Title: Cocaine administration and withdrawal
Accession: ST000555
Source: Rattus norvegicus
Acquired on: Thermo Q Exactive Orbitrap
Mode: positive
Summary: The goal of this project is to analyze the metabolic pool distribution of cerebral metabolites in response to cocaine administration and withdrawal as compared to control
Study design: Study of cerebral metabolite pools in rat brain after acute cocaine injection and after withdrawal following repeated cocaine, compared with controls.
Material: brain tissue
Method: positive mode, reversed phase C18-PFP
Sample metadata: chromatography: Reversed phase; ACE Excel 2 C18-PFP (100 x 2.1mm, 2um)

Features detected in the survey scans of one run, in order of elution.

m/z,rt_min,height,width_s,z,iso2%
154.6,0.52,1.4e5,3,-,-
129.2,0.52,5.5e4,5,-,-
362.3,0.55,3.5e4,2,-,-
308.3,0.55,9.9e4,3,-,-
401.6,0.55,9.2e4,3,-,-
400.1,0.55,8.3e4,3,-,-
247.9,0.55,7.6e4,5,-,-
305.7,0.55,5.5e4,4,-,-
485.5,0.55,4.6e4,3,-,-
230.9,0.55,4.5e4,5,-,-
595.5,0.55,4.1e4,3,-,-
468.8,0.55,3.7e4,6,-,-
445.5,0.55,3.6e4,2,-,-
437.5,0.55,3.5e4,3,-,-
250.0,0.55,3.5e4,3,-,-
431.6,0.55,3.4e4,3,-,-
671.0,0.55,3.4e4,4,-,-
287.8,0.55,3.3e4,3,-,-
416.5,0.56,7.8e4,4,-,-
248.8,0.56,7.8e4,4,-,-
306.7,0.56,5.2e4,4,-,-
445.0,0.56,5.1e4,4,-,-
486.9,0.56,4.9e4,3,-,-
467.1,0.56,4.5e4,2,-,-
529.3,0.56,4.2e4,2,-,-
550.2,0.56,4.2e4,3,-,-
622.1,0.56,3.7e4,3,-,-
551.0,0.56,3.7e4,4,-,-
286.6,0.56,3.7e4,4,-,-
657.7,0.56,3.6e4,3,-,-
432.5,0.56,3.4e4,3,-,-
734.7,0.56,3.4e4,5,-,-
624.1,0.56,3.3e4,3,-,-
446.0,0.56,3.3e4,5,-,-
304.1,0.57,1.0e5,2,-,-
304.9,0.57,7.3e4,4,-,-
600.4,0.57,6.3e4,2,-,-
415.4,0.57,5.6e4,3,-,-
466.2,0.57,5.6e4,3,-,-
332.3,0.57,5.6e4,3,-,-
618.7,0.57,5.4e4,4,-,-
615.3,0.57,5.4e4,3,1,-
413.9,0.57,5.3e4,5,-,-
515.2,0.57,5.0e4,3,-,-
645.1,0.57,4.8e4,3,-,-
472.9,0.57,4.8e4,5,-,-
486.4,0.57,4.8e4,3,-,-
417.6,0.57,4.7e4,3,-,-
414.7,0.57,4.5e4,4,-,-
614.1,0.57,4.2e4,2,-,-
446.5,0.57,4.0e4,3,-,-
687.6,0.57,4.0e4,4,-,-
686.3,0.57,3.7e4,3,-,-
700.6,0.57,3.6e4,3,-,-
120.2,0.57,1.3e5,4,-,-
194.8,0.57,1.2e5,4,-,-
180.0,0.57,1.1e5,4,-,-
304.6,0.57,1.1e5,4,-,-
400.6,0.57,9.5e4,4,-,-
402.5,0.57,7.9e4,4,1,-
184.2,0.57,7.6e4,5,-,-
161.1,0.57,6.2e4,5,-,-
236.9,0.57,5.8e4,5,-,-
416.0,0.57,5.7e4,4,-,-
156.9,0.57,5.6e4,3,-,-
516.8,0.57,5.1e4,4,-,-
443.4,0.57,5.1e4,3,-,-
514.8,0.57,5.0e4,4,-,-
255.1,0.57,4.9e4,3,-,-
470.9,0.57,4.7e4,4,-,-
656.2,0.57,4.7e4,3,-,-
623.0,0.57,4.6e4,4,-,-
767.8,0.57,4.6e4,4,-,-
609.3,0.57,4.6e4,3,-,-
538.3,0.57,4.5e4,2,-,-
559.7,0.57,4.4e4,3,-,-
819.4,0.57,4.3e4,3,-,-
815.0,0.57,4.3e4,2,-,-
246.3,0.57,4.0e4,2,-,-
552.6,0.57,3.8e4,4,-,-
648.1,0.57,3.8e4,5,-,-
499.9,0.57,3.6e4,3,-,-
515.8,0.57,3.6e4,3,-,-
586.9,0.57,3.6e4,7,-,-
685.6,0.57,3.5e4,7,-,-
781.8,0.57,3.5e4,4,-,-
599.3,0.57,3.4e4,6,-,-
249.8,0.57,3.4e4,3,-,-
263.9,0.57,3.3e4,3,-,-
235.9,0.58,6.7e4,4,-,-
265.0,0.58,6.0e4,7,-,-
514.0,0.58,5.7e4,6,-,-
543.1,0.58,5.3e4,7,-,-
557.7,0.58,5.2e4,3,-,-
558.9,0.58,4.7e4,3,-,-
204.3,0.58,4.6e4,6,-,-
423.6,0.58,4.5e4,3,-,-
644.0,0.58,4.4e4,8,-,-
659.0,0.58,4.4e4,6,-,-
428.3,0.58,4.1e4,3,-,-
639.0,0.58,4.0e4,3,-,-
470.3,0.58,3.9e4,5,-,-
501.7,0.58,3.4e4,4,-,-
303.0,0.58,3.3e4,3,-,-
215.2,0.59,8.6e4,2,-,-
251.1,0.59,7.6e4,4,-,-
301.1,0.59,5.9e4,3,-,-
412.9,0.59,4.3e4,5,-,-
282.9,0.59,4.2e4,2,-,-
626.9,0.59,4.0e4,6,-,-
319.3,0.59,3.8e4,2,-,-
483.1,0.59,3.7e4,7,-,-
500.9,0.59,3.3e4,3,-,-
183.1,0.59,8.9e4,3,-,-
265.3,0.59,4.8e4,4,-,-
155.0,0.60,4.9e4,5,-,-
518.7,0.60,4.1e4,3,-,-
505.0,0.60,3.4e4,2,-,-
321.2,0.60,3.4e4,5,-,-
168.4,0.61,9.7e4,3,-,-
540.9,0.61,4.7e4,2,-,-
839.0,0.61,4.3e4,2,-,-
846.4,0.61,4.2e4,2,-,-
747.2,0.61,4.2e4,2,-,-
608.8,0.61,4.0e4,2,-,-
961.0,0.61,3.9e4,4,-,-
792.9,0.61,3.8e4,5,-,-
298.3,0.61,3.5e4,2,-,-
951.8,0.61,5.2e4,3,-,-
458.8,0.61,4.4e4,4,-,-
760.6,0.61,4.2e4,4,-,-
860.9,0.61,3.8e4,4,1,-
598.2,0.61,3.5e4,5,-,-
717.6,0.61,3.3e4,6,-,-
830.4,0.61,3.3e4,2,-,-
662.7,0.62,8.7e4,4,-,-
223.2,0.62,7.2e4,3,-,-
610.7,0.62,6.6e4,2,-,-
512.8,0.62,6.4e4,3,-,-
739.5,0.62,5.2e4,4,-,-
292.9,0.62,5.2e4,2,-,-
766.6,0.62,5.1e4,2,-,-
782.3,0.62,4.9e4,4,-,-
535.9,0.62,4.8e4,2,-,-
680.8,0.62,4.8e4,4,-,-
628.8,0.62,4.7e4,5,-,-
630.1,0.62,4.4e4,3,-,-
564.9,0.62,4.2e4,6,-,-
762.7,0.62,3.9e4,2,-,-
966.9,0.62,3.9e4,3,-,-
706.9,0.62,3.3e4,3,-,-
718.7,0.62,3.3e4,4,-,-
410.8,0.63,1.5e5,2,-,-
578.8,0.63,1.4e5,2,-,-
562.8,0.63,1.4e5,3,-,-
510.7,0.63,1.4e5,2,1,-
646.8,0.63,1.3e5,2,1,-
630.7,0.63,1.1e5,3,-,-
442.7,0.63,1.1e5,2,-,-
478.8,0.63,1.0e5,2,-,-
546.5,0.63,1.0e5,2,1,-
594.7,0.63,9.7e4,3,1,-
394.8,0.63,9.1e4,3,-,-
714.6,0.63,8.2e4,3,-,-
798.5,0.63,8.0e4,3,-,-
526.8,0.63,7.8e4,2,-,-
614.7,0.63,7.8e4,3,-,-
462.8,0.63,7.8e4,3,-,-
374.9,0.63,7.3e4,2,-,-
730.6,0.63,7.1e4,3,1,-
698.7,0.63,7.0e4,3,-,-
444.7,0.63,6.7e4,3,-,-
572.0,0.63,6.1e4,4,1,-
678.6,0.63,5.8e4,3,-,-
850.5,0.63,5.7e4,2,-,-
503.9,0.63,5.5e4,2,-,-
873.5,0.63,5.5e4,3,-,-
883.9,0.63,5.4e4,3,1,-
694.7,0.63,5.4e4,4,-,-
814.4,0.63,5.3e4,3,-,-
435.9,0.63,5.1e4,2,-,-
832.8,0.63,5.0e4,5,-,-
746.7,0.63,4.9e4,3,-,-
85.1,0.63,4.8e4,3,-,-
757.1,0.63,4.8e4,6,-,-
598.7,0.63,4.6e4,3,-,-
542.8,0.63,4.6e4,4,-,-
703.8,0.63,4.6e4,2,-,-
655.8,0.63,4.1e4,4,-,-
689.4,0.63,3.9e4,3,-,-
619.7,0.63,3.9e4,4,-,-
549.0,0.63,3.8e4,6,-,-
684.5,0.63,3.8e4,3,-,-
654.7,0.63,3.7e4,4,-,-
495.6,0.63,3.5e4,5,-,-
888.5,0.63,3.4e4,4,-,-
159.0,0.63,9.5e4,3,-,-
232.1,0.63,8.5e4,2,-,-
547.0,0.63,7.5e4,2,-,-
562.2,0.63,7.3e4,2,-,-
